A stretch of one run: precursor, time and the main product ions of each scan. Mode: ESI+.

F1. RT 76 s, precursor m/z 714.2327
- 111.945  23
- 120.079  46
- 138.969  24
- 142.964  24
- 163.005  29
- 165.971  23
- 166.086  47
- 176.012  21
- 178.020  22
- 188.064  22
- 192.980  21
- 195.946  22
- 220.003  56
- 222.021  97
- 238.017  80
- 294.032  21
- 294.079  70
- 295.082  37
- 339.080  87
- 340.088  134
- 341.090  53
- 367.075  83
- 383.091  62
- 384.082  41
- 385.083  999
- 386.088  212
- 387.086  170
- 549.151  22

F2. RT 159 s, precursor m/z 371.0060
- 85.030  174
- 95.016  141
- 106.025  317
- 110.084  91
- 113.027  168
- 124.038  999
- 130.998  115
- 131.999  97
- 133.102  85
- 141.015  165
- 144.960  91
- 176.020  109
- 180.075  220
- 180.982  129
- 198.019  93
- 198.074  777
- 201.002  91
- 211.964  91
- 215.034  93
- 226.965  87
- 240.091  119
- 242.965  93
- 243.958  93
- 250.977  93
- 276.974  87
- 295.957  105
- 300.071  107
- 333.266  99

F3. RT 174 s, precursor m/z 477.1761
- 128.002  116
- 137.986  87
- 146.012  109
- 147.077  130
- 155.994  103
- 164.023  146
- 174.011  97
- 200.058  87
- 206.071  81
- 210.044  150
- 218.071  115
- 220.129  72
- 227.098  74
- 228.053  72
- 240.044  74
- 242.100  98
- 258.068  726
- 259.073  155
- 260.073  75
- 276.074  999
- 294.085  116
- 347.118  93
- 367.163  93
- 384.004  77
- 388.131  100
- 459.170  103
- 459.281  74
- 477.173  221

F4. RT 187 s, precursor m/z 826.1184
- 146.061  36
- 188.071  436
- 189.075  55
- 205.097  186
- 206.097  21
- 540.005  24
- 558.020  10
- 622.029  999
- 623.031  155
- 624.033  49

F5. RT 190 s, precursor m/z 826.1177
- 146.060  23
- 188.071  371
- 189.073  49
- 205.097  169
- 206.101  17
- 540.006  21
- 622.029  999
- 623.032  130
- 624.033  24

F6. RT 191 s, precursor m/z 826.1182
- 144.077  14
- 146.060  19
- 159.091  12
- 188.071  427
- 189.074  62
- 205.098  186
- 206.100  17
- 540.005  26
- 622.029  999
- 623.030  156
- 624.033  26

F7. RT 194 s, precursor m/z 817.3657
- 146.060  50
- 147.062  11
- 188.070  577
- 188.861  12
- 189.074  75
- 205.097  999
- 206.100  133
- 409.186  39
- 410.187  23

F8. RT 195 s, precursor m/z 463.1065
- 86.109  145
- 91.057  166
- 132.076  124
- 133.088  172
- 146.060  172
- 147.060  137
- 156.070  145
- 159.089  272
- 174.985  124
- 186.018  143
- 188.071  999
- 189.078  122
- 205.100  201
- 206.102  140
- 215.020  124
- 221.002  137
- 231.021  230
- 231.176  127
- 232.021  143
- 233.039  135
- 247.962  132
- 259.015  285
- 277.026  412
- 278.031  190
- 286.028  122
- 332.035  130
- 407.983  127
- 446.081  151

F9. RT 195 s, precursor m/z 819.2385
- 144.082  23
- 146.059  64
- 159.092  15
- 188.071  871
- 189.074  106
- 190.077  12
- 205.097  999
- 206.100  145
- 207.103  25
- 409.187  12

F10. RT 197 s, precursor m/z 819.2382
- 144.077  15
- 146.058  72
- 147.068  13
- 159.091  26
- 160.077  12
- 188.070  740
- 189.073  121
- 205.097  999
- 206.099  187
- 207.101  37
- 409.183  18

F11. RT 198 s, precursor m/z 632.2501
- 102.054  126
- 147.064  89
- 188.070  999
- 189.075  77
- 205.097  279
- 206.097  191
- 215.055  77
- 233.047  89
- 242.029  117
- 243.043  180
- 260.054  80
- 261.056  264
- 279.073  155
- 297.048  93
- 345.068  77
- 402.104  82
- 412.094  115
- 428.114  237
- 429.099  120
- 430.102  86
- 431.110  78
- 447.129  509
- 448.133  155
- 450.693  77
- 451.144  97
- 483.112  115
- 505.689  78
- 602.026  98

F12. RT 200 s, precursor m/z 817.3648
- 132.083  25
- 133.948  13
- 144.082  17
- 146.058  46
- 159.092  13
- 170.059  24
- 188.070  642
- 189.076  49
- 190.077  26
- 205.097  999
- 205.149  32
- 205.193  13
- 206.101  242
- 207.120  14
- 212.077  14
- 217.250  13
- 273.803  14
- 305.093  18
- 409.182  90
- 410.186  31
- 412.154  13
- 422.091  13
- 480.028  15
- 489.070  14
- 500.070  26
- 511.532  16
- 605.142  14
- 614.047  20

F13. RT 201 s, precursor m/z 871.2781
- 130.064  72
- 132.079  66
- 188.067  70
- 205.101  75
- 206.101  115
- 230.989  61
- 277.033  123
- 331.027  66
- 332.030  115
- 333.039  124
- 365.034  87
- 372.111  66
- 418.089  133
- 446.080  96
- 448.088  76
- 461.096  61
- 463.105  999
- 464.108  180
- 464.193  63
- 465.106  132
- 466.109  67
- 468.118  73
- 523.223  76
- 569.156  72
- 647.143  69
- 719.068  63
- 720.118  70
- 721.127  70

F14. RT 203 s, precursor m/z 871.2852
- 113.923  72
- 130.067  91
- 146.061  81
- 188.068  332
- 189.071  72
- 205.098  283
- 277.038  72
- 303.041  74
- 330.036  76
- 333.041  72
- 363.040  74
- 372.098  96
- 388.080  84
- 402.087  71
- 406.121  77
- 446.074  205
- 455.043  76
- 461.104  89
- 463.107  999
- 464.110  345
- 465.103  104
- 466.106  83
- 532.130  74
- 583.039  84
- 649.103  72
- 667.165  76
- 721.122  77
- 722.121  84

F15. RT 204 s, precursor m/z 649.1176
- 99.044  85
- 112.050  481
- 137.066  85
- 137.935  97
- 146.065  87
- 150.080  134
- 162.070  138
- 173.874  87
- 188.073  101
- 189.091  155
- 190.061  229
- 261.063  89
- 288.037  999
- 289.040  161
- 301.016  99
- 306.047  138
- 308.051  91
- 367.992  83
- 386.007  103
- 402.115  83
- 403.019  134
- 427.089  83
- 447.129  142
- 448.134  99
- 466.109  93
- 514.060  312
- 515.066  105
- 649.118  116

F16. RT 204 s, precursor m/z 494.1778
- 116.072  83
- 118.062  141
- 138.096  61
- 144.049  61
- 144.057  51
- 144.081  104
- 146.059  330
- 147.064  80
- 159.089  110
- 170.062  77
- 188.071  999
- 189.076  116
- 205.099  178
- 229.999  51
- 232.024  53
- 243.041  110
- 261.059  90
- 269.077  51
- 272.078  94
- 273.909  51
- 276.022  66
- 279.071  53
- 301.136  69
- 302.138  59
- 306.060  70
- 343.025  58
- 403.174  57
- 467.012  59

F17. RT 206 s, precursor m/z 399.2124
- 54.944  12
- 63.965  12
- 115.957  12
- 118.063  16
- 121.056  12
- 130.065  12
- 131.068  12
- 132.081  52
- 134.962  14
- 142.070  12
- 144.080  45
- 146.061  352
- 147.062  15
- 159.093  64
- 160.076  25
- 160.097  16
- 164.962  12
- 170.059  32
- 171.070  22
- 188.071  999
- 189.074  120
- 190.074  16
- 195.124  16
- 199.070  13
- 205.098  144
- 206.100  15
- 207.091  13
- 207.147  22

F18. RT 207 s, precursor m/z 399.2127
- 97.966  91
- 113.965  63
- 115.959  70
- 117.958  80
- 118.067  94
- 125.076  118
- 130.067  95
- 131.009  91
- 142.052  85
- 144.081  67
- 146.061  189
- 147.071  67
- 152.061  92
- 159.090  113
- 160.092  62
- 170.062  162
- 185.109  76
- 187.039  104
- 188.071  999
- 189.073  142
- 193.078  67
- 194.077  71
- 205.096  193
- 229.083  76
- 252.027  103
- 322.305  68
- 342.042  67
- 370.997  63

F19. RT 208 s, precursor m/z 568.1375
- 130.049  447
- 131.046  161
- 136.039  249
- 140.017  124
- 142.007  81
- 149.040  73
- 168.010  90
- 170.028  95
- 177.033  999
- 181.060  111
- 185.037  147
- 188.073  133
- 197.037  115
- 201.998  86
- 211.023  80
- 215.047  116
- 231.042  792
- 232.053  75
- 235.019  183
- 243.044  400
- 245.060  301
- 246.064  76
- 265.030  84
- 271.019  114
- 288.065  142
- 306.074  102
- 421.084  176
- 475.096  137

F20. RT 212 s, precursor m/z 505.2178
- 86.093  43
- 116.072  43
- 118.066  57
- 129.107  37
- 132.079  49
- 136.079  35
- 143.047  37
- 146.059  239
- 150.070  34
- 152.062  32
- 159.095  76
- 170.054  40
- 171.075  46
- 188.070  999
- 189.073  149
- 189.118  49
- 190.074  47
- 203.059  35
- 205.095  95
- 206.097  46
- 218.022  41
- 230.081  41
- 246.097  53
- 253.063  34
- 310.020  37
- 314.084  37
- 413.794  34
- 457.765  37

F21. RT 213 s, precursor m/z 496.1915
- 83.066  45
- 101.066  33
- 136.062  63
- 142.067  34
- 144.080  67
- 145.097  37
- 146.058  226
- 152.054  36
- 156.065  45
- 160.070  33
- 177.034  38
- 187.951  43
- 188.070  999
- 189.071  166
- 190.123  47
- 192.065  42
- 199.070  33
- 205.098  109
- 206.100  80
- 207.144  44
- 208.019  38
- 228.079  74
- 246.099  72
- 274.221  42
- 303.996  41
- 350.057  35
- 382.726  37
- 462.063  38

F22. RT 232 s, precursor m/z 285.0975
- 91.056  263
- 106.076  276
- 118.063  444
- 119.073  999
- 130.063  331
- 141.082  340
- 147.090  477
- 156.074  289
- 165.068  451
- 166.072  928
- 167.082  292
- 169.077  360
- 171.067  525
- 172.073  438
- 173.095  380
- 180.074  402
- 183.068  302
- 186.073  328
- 199.068  263
- 208.078  269
- 212.070  940
- 213.076  328
- 216.091  448
- 217.015  334
- 224.074  272
- 226.076  263
- 239.088  383
- 240.089  272

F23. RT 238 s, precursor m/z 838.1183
- 144.081  174
- 145.084  20
- 217.097  316
- 218.099  48
- 540.007  19
- 622.028  999
- 623.030  149
- 624.031  24

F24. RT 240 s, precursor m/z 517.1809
- 130.065  11
- 132.082  11
- 143.073  11
- 144.081  999
- 145.084  123
- 171.092  31
- 173.105  14
- 188.069  17
- 217.098  507
- 218.100  64
- 219.104  10

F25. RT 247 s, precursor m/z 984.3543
- 97.030  21
- 107.052  21
- 116.069  24
- 117.034  38
- 125.061  139
- 127.045  22
- 142.087  479
- 143.090  44
- 145.028  60
- 145.048  28
- 160.097  902
- 161.102  80
- 177.056  999
- 178.057  140
- 195.065  48
- 286.128  30
- 304.142  23
- 321.096  81
- 322.150  314
- 323.152  83
- 339.106  317
- 340.110  49
- 341.107  33
- 448.189  34
- 484.204  30
- 501.152  77
- 502.171  25
- 984.352  316

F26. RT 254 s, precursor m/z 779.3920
- 110.061  165
- 116.068  151
- 116.952  177
- 169.095  304
- 180.092  153
- 199.106  690
- 209.096  153
- 222.119  148
- 227.104  243
- 240.138  165
- 284.157  151
- 300.036  163
- 314.170  809
- 349.186  226
- 377.180  377
- 420.227  148
- 438.238  289
- 448.220  301
- 452.253  146
- 454.237  151
- 482.259  272
- 483.262  204
- 540.266  236
- 553.290  204
- 611.298  297
- 645.237  170
- 664.331  148
- 779.394  999

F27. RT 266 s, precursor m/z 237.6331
- 84.079  103
- 91.058  70
- 99.050  69
- 100.077  59
- 102.092  58
- 105.034  125
- 106.033  36
- 110.068  43
- 113.963  44
- 118.063  38
- 120.047  36
- 123.044  999
- 124.047  90
- 124.992  47
- 129.100  36
- 135.161  40
- 137.061  104
- 155.120  37
- 157.102  36
- 163.038  37
- 164.946  36
- 165.051  128
- 177.062  40
- 208.062  43
- 221.130  39
- 222.111  185
- 223.119  65
- 236.126  44

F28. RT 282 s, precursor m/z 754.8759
- 101.106  301
- 102.055  260
- 116.070  786
- 153.105  224
- 169.098  458
- 169.131  320
- 171.112  477
- 177.053  315
- 197.124  232
- 199.106  789
- 200.108  287
- 201.123  513
- 217.119  224
- 227.105  340
- 229.119  596
- 231.096  221
- 296.160  312
- 298.178  304
- 314.172  999
- 315.172  243
- 367.196  304
- 367.230  248
- 424.024  215
- 427.222  270
- 482.260  409
- 562.761  218
- 622.023  279
- 728.341  240

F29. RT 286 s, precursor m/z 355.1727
- 103.063  87
- 104.073  75
- 105.069  98
- 108.051  75
- 117.010  87
- 119.049  88
- 121.031  151
- 131.073  65
- 134.051  70
- 145.033  75
- 152.071  113
- 158.997  90
- 161.065  70
- 176.030  68
- 177.089  71
- 182.030  68
- 182.078  85
- 187.026  77
- 201.043  70
- 204.029  68
- 210.112  93
- 251.024  71
- 261.090  77
- 266.091  91
- 267.191  80
- 269.106  78
- 347.124  80
- 355.173  999

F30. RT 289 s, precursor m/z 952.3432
- 77.043  20
- 119.050  27
- 124.078  31
- 129.057  29
- 142.087  57
- 145.030  72
- 147.043  302
- 148.049  46
- 160.095  84
- 165.051  29
- 177.055  999
- 178.057  152
- 195.067  23
- 202.115  19
- 250.109  30
- 291.082  27
- 309.093  49
- 321.097  59
- 323.113  24
- 339.107  241
- 340.112  49
- 450.177  44
- 468.182  73
- 485.164  260
- 486.169  51
- 487.173  22
- 793.250  25
- 952.333  56

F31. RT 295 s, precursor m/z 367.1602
- 112.112  119
- 123.044  239
- 160.054  125
- 160.995  191
- 165.055  110
- 166.086  144
- 167.048  115
- 197.009  110
- 197.065  108
- 203.002  191
- 203.112  137
- 218.125  152
- 221.056  119
- 222.113  999
- 223.030  149
- 223.114  203
- 224.112  134
- 230.119  249
- 239.028  227
- 277.081  129
- 277.123  112
- 285.134  354
- 293.183  281
- 295.181  127
- 297.133  137
- 348.157  157
- 349.146  119
- 367.160  288

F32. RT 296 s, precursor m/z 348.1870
- 95.048  13
- 100.076  17
- 105.033  14
- 112.112  72
- 123.044  999
- 124.048  64
- 129.138  50
- 137.060  49
- 145.028  10
- 165.054  146
- 166.057  12
- 167.110  11
- 177.055  14
- 221.126  15
- 222.113  766
- 223.117  86
- 224.115  13
- 293.186  182
- 294.190  41

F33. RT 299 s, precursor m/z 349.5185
- 84.084  90
- 89.039  196
- 100.077  100
- 107.049  144
- 110.071  345
- 112.114  314
- 117.033  274
- 123.044  666
- 125.070  108
- 135.042  369
- 136.075  407
- 145.029  269
- 150.057  101
- 163.038  659
- 164.042  152
- 165.052  271
- 166.059  210
- 212.123  97
- 213.086  120
- 222.111  999
- 223.118  248
- 235.120  109
- 245.125  90
- 255.108  477
- 256.105  190
- 272.135  284
- 293.186  379
- 294.190  94

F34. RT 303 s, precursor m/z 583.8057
- 86.100  73
- 116.069  71
- 120.078  77
- 123.041  142
- 128.056  80
- 161.065  75
- 163.036  146
- 165.053  185
- 173.129  110
- 203.104  69
- 207.108  104
- 210.092  77
- 221.110  114
- 222.112  999
- 223.113  331
- 236.130  171
- 237.130  84
- 268.170  122
- 293.181  138
- 374.206  89
- 382.717  181
- 458.232  181
- 459.230  93
- 472.241  73
- 492.786  74
- 546.043  69
- 575.281  110
- 583.804  406

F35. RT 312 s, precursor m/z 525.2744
- 102.057  118
- 112.087  70
- 119.049  88
- 136.075  999
- 137.079  113
- 155.082  157
- 173.092  400
- 183.148  247
- 195.112  70
- 197.103  85
- 201.087  293
- 202.087  71
- 211.143  184
- 232.143  70
- 233.127  77
- 295.175  168
- 295.676  116
- 298.137  69
- 305.159  76
- 343.702  307
- 344.204  214
- 345.225  93
- 379.206  126
- 407.243  96
- 424.269  69
- 442.275  208
- 479.291  79
- 492.291  170

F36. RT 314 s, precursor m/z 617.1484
- 120.079  999
- 129.102  333
- 173.126  210
- 177.065  140
- 183.153  175
- 185.051  130
- 185.162  212
- 202.077  156
- 213.160  142
- 217.096  146
- 222.114  185
- 228.168  206
- 230.075  156
- 231.097  240
- 259.090  136
- 262.121  269
- 286.141  150
- 308.032  134
- 341.182  140
- 360.125  150
- 360.200  177
- 387.188  162
- 422.246  156
- 470.292  197
- 486.261  191
- 539.997  205
- 599.348  183
- 617.151  337

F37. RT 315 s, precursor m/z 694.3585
- 120.079  71
- 123.047  107
- 163.038  55
- 165.052  93
- 170.052  48
- 220.097  49
- 222.113  999
- 223.114  113
- 236.124  69
- 293.186  201
- 294.190  52
- 448.714  49
- 457.232  55
- 457.726  47
- 458.230  84
- 493.269  75
- 493.765  103
- 494.777  53
- 531.316  79
- 575.299  52
- 575.788  61
- 603.826  61
- 612.335  69
- 612.837  60
- 622.034  60
- 691.330  51
- 692.342  61
- 694.356  863

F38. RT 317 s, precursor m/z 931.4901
- 116.073  257
- 171.119  214
- 207.066  226
- 212.100  356
- 219.134  299
- 236.119  268
- 268.167  211
- 286.138  226
- 299.137  429
- 370.201  237
- 380.188  314
- 386.211  218
- 398.204  379
- 404.192  214
- 415.182  222
- 436.680  234
- 562.247  218
- 570.310  241
- 581.806  230
- 616.329  563
- 707.348  325
- 765.881  241
- 807.955  226
- 822.455  280
- 824.254  214
- 861.636  249
- 922.977  253
- 931.489  999

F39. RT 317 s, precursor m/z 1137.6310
- 102.050  78
- 128.072  79
- 260.107  223
- 261.161  143
- 281.106  75
- 309.116  86
- 373.191  246
- 395.199  79
- 492.261  83
- 503.336  76
- 519.312  212
- 520.253  171
- 520.320  95
- 521.271  86
- 522.264  78
- 619.329  176
- 620.326  102
- 848.464  106
- 849.467  102
- 894.428  105
- 930.148  90
- 943.528  95
- 943.567  191
- 946.532  121
- 950.886  87
- 962.566  110
- 1037.458  99
- 1137.633  999

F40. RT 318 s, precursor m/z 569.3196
- 101.070  206
- 104.053  633
- 120.079  462
- 129.064  181
- 129.101  999
- 149.074  613
- 177.089  213
- 185.125  213
- 187.144  246
- 194.132  159
- 197.128  253
- 214.155  223
- 215.147  186
- 217.120  164
- 219.149  263
- 232.108  154
- 233.166  422
- 243.080  304
- 247.142  263
- 260.107  469
- 261.160  353
- 343.253  187
- 373.190  218
- 375.240  145
- 443.276  159
- 458.277  170
- 494.787  143
- 519.305  165

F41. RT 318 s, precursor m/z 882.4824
- 103.055  26
- 110.075  27
- 129.104  46
- 129.143  25
- 133.059  33
- 147.082  22
- 153.098  27
- 185.095  28
- 197.150  23
- 201.081  26
- 231.119  24
- 299.206  22
- 324.127  22
- 414.215  30
- 484.254  24
- 493.208  25
- 557.937  23
- 590.688  23
- 597.413  36
- 598.411  23
- 668.458  27
- 669.471  22
- 679.345  26
- 698.268  23
- 841.785  22
- 859.093  25
- 878.459  39
- 882.484  999

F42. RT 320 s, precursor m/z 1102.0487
- 169.134  109
- 171.110  123
- 197.128  167
- 268.166  107
- 270.107  117
- 288.203  215
- 299.209  109
- 353.146  134
- 371.157  236
- 376.243  151
- 389.165  131
- 432.789  459
- 433.288  418
- 433.791  183
- 468.796  145
- 470.226  173
- 597.408  517
- 598.409  165
- 668.446  252
- 767.511  110
- 864.565  999
- 865.570  343
- 866.577  102
- 978.485  164
- 978.990  111
- 992.629  133
- 993.651  101
- 1102.047  177

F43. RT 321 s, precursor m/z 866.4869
- 129.100  7
- 159.092  6
- 866.488  999

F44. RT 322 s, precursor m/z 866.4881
- 83.046  71
- 87.042  76
- 110.068  101
- 119.047  79
- 120.077  67
- 136.076  75
- 159.095  89
- 183.143  100
- 186.095  71
- 187.082  79
- 201.098  71
- 230.114  63
- 326.168  82
- 350.161  67
- 404.208  84
- 412.303  83
- 413.208  87
- 425.201  66
- 443.064  67
- 675.030  71
- 690.789  74
- 694.317  63
- 808.506  82
- 811.233  67
- 863.461  84
- 864.465  67
- 864.686  79
- 866.491  999

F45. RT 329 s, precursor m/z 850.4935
- 110.072  7
- 129.102  7
- 130.068  6
- 136.073  5
- 159.092  7
- 170.061  9
- 175.111  6
- 199.073  5
- 216.145  5
- 249.103  7
- 258.127  6
- 261.126  7
- 331.686  5
- 364.143  5
- 433.221  5
- 452.510  5
- 563.226  7
- 596.319  5
- 610.289  5
- 705.432  5
- 759.185  5
- 833.166  6
- 845.786  5
- 847.361  6
- 848.823  6
- 850.492  999

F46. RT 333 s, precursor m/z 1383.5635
- 110.070  91
- 130.066  95
- 136.077  72
- 159.093  65
- 176.082  93
- 221.103  401
- 233.131  65
- 239.112  64
- 249.098  668
- 250.100  68
- 261.128  70
- 292.139  65
- 318.140  61
- 320.135  429
- 435.162  940
- 436.166  292
- 617.305  72
- 1038.173  97
- 1316.880  61
- 1325.870  61
- 1326.207  110
- 1357.868  68
- 1358.546  91
- 1358.878  78
- 1377.211  64
- 1377.553  129
- 1377.902  120
- 1383.565  999

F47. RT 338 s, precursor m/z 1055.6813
- 110.071  535
- 111.070  300
- 120.080  339
- 129.064  188
- 130.064  272
- 136.077  244
- 159.090  686
- 171.066  224
- 178.113  214
- 209.101  291
- 240.098  244
- 261.126  222
- 281.152  248
- 284.121  246
- 290.148  188
- 349.159  309
- 377.157  811
- 378.154  181
- 448.193  265
- 563.218  749
- 564.220  257
- 995.682  194
- 996.397  183
- 1014.932  190
- 1019.179  201
- 1047.031  186
- 1051.160  196
- 1055.684  999

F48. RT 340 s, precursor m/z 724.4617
- 98.023  56
- 104.072  102
- 110.034  61
- 110.072  45
- 120.080  70
- 129.101  46
- 145.027  47
- 162.073  54
- 179.075  51
- 190.054  46
- 239.129  45
- 245.112  45
- 254.076  51
- 258.114  43
- 323.159  44
- 325.153  56
- 360.113  44
- 371.188  44
- 402.188  45
- 459.971  52
- 534.260  44
- 589.280  52
- 622.025  70
- 622.769  46
- 623.018  44
- 647.001  48
- 722.455  51
- 724.460  999

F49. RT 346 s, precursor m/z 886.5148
- 107.086  59
- 110.077  74
- 120.080  79
- 127.090  50
- 132.086  70
- 136.082  72
- 139.111  58
- 145.047  80
- 147.061  80
- 175.108  75
- 185.166  52
- 212.103  57
- 221.105  58
- 249.106  62
- 399.334  55
- 455.055  52
- 614.585  71
- 678.638  54
- 687.329  52
- 719.326  82
- 725.668  57
- 729.954  50
- 833.585  62
- 869.498  78
- 882.520  823
- 883.524  999
- 884.522  599
- 886.513  962

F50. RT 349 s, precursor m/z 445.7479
- 85.028  37
- 98.096  28
- 129.056  24
- 147.066  11
- 163.140  11
- 191.170  13
- 234.989  11
- 299.143  17
- 380.330  11
- 398.342  999
- 399.345  377
- 400.348  55
- 401.348  11
- 445.748  309

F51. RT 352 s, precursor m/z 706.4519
- 706.452  999

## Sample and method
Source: Solanum tuberosum
Acquired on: maXis Impact
This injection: flesh color: White; method: C18 reversed-phase, positive polarity, maXis Impact; material: potato tuber; treatment: raw (unprocessed); strain: Russet Burbank
Title: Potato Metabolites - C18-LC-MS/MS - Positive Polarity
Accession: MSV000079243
